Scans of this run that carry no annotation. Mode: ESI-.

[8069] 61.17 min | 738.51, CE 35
top, above 50% of base peak: [279.12]
mid, 5-20%: [280.25 476.23 668.78]
low, below 5%: [692.41]

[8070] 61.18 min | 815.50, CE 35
top, above 50% of base peak: [559.17]
high, 20-50%: [537.24 560.22]
mid, 5-20%: [538.36 767.56 768.52]

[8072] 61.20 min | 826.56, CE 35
top, above 50% of base peak: [766.27]
high, 20-50%: [767.33]
mid, 5-20%: [764.31]

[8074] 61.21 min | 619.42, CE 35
top, above 50% of base peak: [549.79 550.77 551.73 573.74]
high, 20-50%: [362.89 462.72 552.64 571.77 572.68 574.57]
mid, 5-20%: [352.88 355.34 484.09 529.22]

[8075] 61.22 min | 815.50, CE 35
top, above 50% of base peak: [559.18]
high, 20-50%: [537.32 560.26]
mid, 5-20%: [538.37 756.35 766.53]
low, below 5%: [768.24 769.98]

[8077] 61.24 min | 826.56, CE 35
top, above 50% of base peak: [766.24]
high, 20-50%: [767.33]
mid, 5-20%: [764.32]

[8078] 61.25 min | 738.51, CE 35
top, above 50% of base peak: [279.25]
high, 20-50%: [280.30]
mid, 5-20%: [476.14]
low, below 5%: [693.50]

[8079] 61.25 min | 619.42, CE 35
top, above 50% of base peak: [350.29 462.53 464.99 549.61 550.62 573.77]
high, 20-50%: [353.04 482.94 551.67 552.61 571.94 572.70 574.74]
mid, 5-20%: [351.39]

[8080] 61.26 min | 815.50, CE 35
top, above 50% of base peak: [559.22]
high, 20-50%: [537.27 560.17]
mid, 5-20%: [538.37 756.41 767.49 768.20 769.38]
low, below 5%: [577.34 766.51]

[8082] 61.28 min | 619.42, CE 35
top, above 50% of base peak: [550.61 551.72 572.45 573.73]
high, 20-50%: [464.68 549.69 552.95]
mid, 5-20%: [287.07 351.34 352.87 442.87 506.37 528.32 574.87]

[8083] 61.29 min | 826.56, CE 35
top, above 50% of base peak: [766.33]
high, 20-50%: [767.34]
mid, 5-20%: [764.23 765.64]

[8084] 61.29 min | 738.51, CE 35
top, above 50% of base peak: [279.21]
mid, 5-20%: [280.18 476.10]

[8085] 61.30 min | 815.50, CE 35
top, above 50% of base peak: [559.16]
high, 20-50%: [537.32]
mid, 5-20%: [538.33 560.25 766.45 768.27]
low, below 5%: [756.51 769.58]

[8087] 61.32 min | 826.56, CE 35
top, above 50% of base peak: [766.30]
high, 20-50%: [767.27]
mid, 5-20%: [764.27 765.42]

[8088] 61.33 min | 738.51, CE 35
top, above 50% of base peak: [279.20]
mid, 5-20%: [280.27 476.09 477.19]

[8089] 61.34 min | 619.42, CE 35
top, above 50% of base peak: [350.26 464.86 550.89 573.12 573.83]
high, 20-50%: [352.86 391.23 574.69]
mid, 5-20%: [209.17 354.51 395.72 551.84 552.76 600.79]

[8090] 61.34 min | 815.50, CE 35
top, above 50% of base peak: [559.21]
high, 20-50%: [537.30 560.32]
mid, 5-20%: [538.28 756.40 767.93 768.75]
low, below 5%: [766.51 769.85]

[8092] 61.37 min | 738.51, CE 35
top, above 50% of base peak: [279.18]
mid, 5-20%: [280.30 476.26]
low, below 5%: [669.85]

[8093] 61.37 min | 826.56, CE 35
top, above 50% of base peak: [766.35]
high, 20-50%: [767.35]
mid, 5-20%: [764.28 765.65]

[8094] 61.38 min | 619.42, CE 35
top, above 50% of base peak: [464.86 550.72 551.73 573.63]
high, 20-50%: [350.24 549.56 552.55 571.80 572.80]
mid, 5-20%: [354.90 462.93 482.08 562.97 589.30]

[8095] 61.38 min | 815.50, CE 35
top, above 50% of base peak: [559.15]
high, 20-50%: [537.21 560.19]
mid, 5-20%: [538.23 766.44 767.84 768.95]

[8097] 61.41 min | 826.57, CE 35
top, above 50% of base peak: [766.36]
high, 20-50%: [765.76 767.31]
mid, 5-20%: [764.31]

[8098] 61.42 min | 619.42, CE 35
top, above 50% of base peak: [550.48 573.81]
high, 20-50%: [392.32 462.97 464.76 551.76 571.28 572.04]
mid, 5-20%: [255.25 350.13 352.95 483.73 529.98 552.82]

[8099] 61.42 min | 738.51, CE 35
top, above 50% of base peak: [279.16]
mid, 5-20%: [280.26 476.15]
low, below 5%: [477.19]

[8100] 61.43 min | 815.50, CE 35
top, above 50% of base peak: [559.18]
high, 20-50%: [537.22 560.22]
mid, 5-20%: [538.44 766.29 768.08 768.82]
low, below 5%: [756.39]

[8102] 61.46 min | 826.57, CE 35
top, above 50% of base peak: [766.33]
high, 20-50%: [767.31]
mid, 5-20%: [764.31 765.55]

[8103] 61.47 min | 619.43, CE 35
top, above 50% of base peak: [550.68 573.73]
high, 20-50%: [350.56 352.77 462.98 463.94 464.55 466.85 482.58 549.22 549.83 551.67 552.58 600.66]

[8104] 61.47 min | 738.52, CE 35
top, above 50% of base peak: [279.20]
high, 20-50%: [476.18]
mid, 5-20%: [280.16 668.87]
low, below 5%: [477.23]

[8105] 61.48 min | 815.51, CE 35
top, above 50% of base peak: [559.16]
high, 20-50%: [537.26]
mid, 5-20%: [538.31 560.26 756.37 766.20 767.46 769.27]
low, below 5%: [764.35]

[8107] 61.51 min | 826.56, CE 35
top, above 50% of base peak: [766.43]
high, 20-50%: [765.82 767.33]
mid, 5-20%: [764.36]

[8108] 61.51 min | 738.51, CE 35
top, above 50% of base peak: [279.25]
high, 20-50%: [476.17]
mid, 5-20%: [280.24]

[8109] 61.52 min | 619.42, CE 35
top, above 50% of base peak: [550.78 572.83 573.96]
high, 20-50%: [350.30 549.63 551.86 601.26]
mid, 5-20%: [381.14 464.63 483.15 552.72 571.56 575.02 576.70]

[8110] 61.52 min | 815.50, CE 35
top, above 50% of base peak: [559.23]
high, 20-50%: [537.33 560.21]
mid, 5-20%: [538.32 756.27]
low, below 5%: [766.36]

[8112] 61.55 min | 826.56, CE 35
top, above 50% of base peak: [766.27]
high, 20-50%: [767.37]
mid, 5-20%: [764.32]

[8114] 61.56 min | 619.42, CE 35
top, above 50% of base peak: [550.77 551.77 573.05]
high, 20-50%: [353.02 464.60 484.13 549.56 571.88 573.82 600.77]
mid, 5-20%: [350.07 355.08 462.80 598.23]

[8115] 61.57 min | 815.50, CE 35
top, above 50% of base peak: [559.24]
high, 20-50%: [537.34 560.19]
mid, 5-20%: [538.41 561.25 756.47 766.38 767.51 768.39 769.16]

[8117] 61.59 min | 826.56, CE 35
top, above 50% of base peak: [766.36]
high, 20-50%: [765.71 767.37]
mid, 5-20%: [764.27]

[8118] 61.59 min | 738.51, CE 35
top, above 50% of base peak: [279.15]
mid, 5-20%: [280.25 476.21 477.09]

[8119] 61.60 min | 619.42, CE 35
top, above 50% of base peak: [550.86 573.57]
high, 20-50%: [221.04 353.08 355.00 534.65 549.60 551.74 552.72 572.26]
mid, 5-20%: [350.39 464.95 483.93 602.31]

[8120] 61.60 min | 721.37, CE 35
top, above 50% of base peak: [675.04]
mid, 5-20%: [676.07]

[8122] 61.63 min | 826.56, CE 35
top, above 50% of base peak: [766.26]
high, 20-50%: [767.31]
mid, 5-20%: [764.30]

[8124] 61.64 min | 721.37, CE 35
top, above 50% of base peak: [675.04]
mid, 5-20%: [651.56 676.04]
low, below 5%: [396.97]

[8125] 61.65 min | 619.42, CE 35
top, above 50% of base peak: [550.86 573.52]
high, 20-50%: [350.30 392.21 464.71 482.41 483.59 551.94 552.77 571.61 572.35 574.17 600.58]
mid, 5-20%: [255.16]

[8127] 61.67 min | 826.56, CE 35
top, above 50% of base peak: [766.39]
high, 20-50%: [767.36]
mid, 5-20%: [764.26 765.76]

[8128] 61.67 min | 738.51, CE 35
top, above 50% of base peak: [279.20]
mid, 5-20%: [280.28 476.14 692.73]

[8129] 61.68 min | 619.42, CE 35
top, above 50% of base peak: [550.84 573.83]
high, 20-50%: [350.41 464.85 534.21 549.71 551.75 562.88 571.49 573.18]
mid, 5-20%: [465.63 482.97 484.19 574.82]

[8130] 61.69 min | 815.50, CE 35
top, above 50% of base peak: [559.17]
high, 20-50%: [537.26 560.22]
mid, 5-20%: [538.28]
low, below 5%: [756.06 766.59 767.77]

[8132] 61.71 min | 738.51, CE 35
top, above 50% of base peak: [279.17]
mid, 5-20%: [280.27 476.27]

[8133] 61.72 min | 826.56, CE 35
top, above 50% of base peak: [766.28]
high, 20-50%: [767.36]
mid, 5-20%: [764.30]

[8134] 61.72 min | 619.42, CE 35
top, above 50% of base peak: [550.59 573.85]
high, 20-50%: [350.06 354.93 464.79 549.54 551.68 552.97 572.49]
mid, 5-20%: [352.89 354.19 392.15 399.92 483.78]

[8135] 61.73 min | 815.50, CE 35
top, above 50% of base peak: [559.27]
high, 20-50%: [537.21 560.28]
mid, 5-20%: [746.11 756.37 766.43 767.80 768.81 769.68]
low, below 5%: [538.26]

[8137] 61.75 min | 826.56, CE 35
top, above 50% of base peak: [766.33]
high, 20-50%: [767.35]
mid, 5-20%: [764.25 765.40]

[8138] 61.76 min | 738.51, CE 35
top, above 50% of base peak: [279.18]
mid, 5-20%: [280.21 476.36 668.93]
low, below 5%: [693.05]

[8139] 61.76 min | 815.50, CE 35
top, above 50% of base peak: [559.19]
high, 20-50%: [537.20]
mid, 5-20%: [538.36 560.28 766.24 768.53]
low, below 5%: [756.47 769.61]

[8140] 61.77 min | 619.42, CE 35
top, above 50% of base peak: [350.23 550.75 551.81 572.98 573.78 574.85]
high, 20-50%: [353.10 464.71 466.63 484.30 535.37 549.91 552.71 571.65]

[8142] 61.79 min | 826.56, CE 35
top, above 50% of base peak: [766.31]
high, 20-50%: [767.30]
mid, 5-20%: [764.23 765.54]

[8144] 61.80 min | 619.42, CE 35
top, above 50% of base peak: [550.66 551.72 573.77]
high, 20-50%: [464.76 549.73 552.71 572.78]
mid, 5-20%: [350.14 462.87 482.78 483.75 574.70 577.30 600.56]

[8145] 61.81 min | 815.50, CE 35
top, above 50% of base peak: [559.16]
high, 20-50%: [537.24 560.12]
mid, 5-20%: [538.37 766.27 767.74 768.85]
low, below 5%: [746.45]

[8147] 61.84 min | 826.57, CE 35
top, above 50% of base peak: [766.38]
high, 20-50%: [767.30]
mid, 5-20%: [764.37 765.76]

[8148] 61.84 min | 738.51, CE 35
top, above 50% of base peak: [279.19]
mid, 5-20%: [280.19 476.15]

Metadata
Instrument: Thermo Scientific LTQ FT
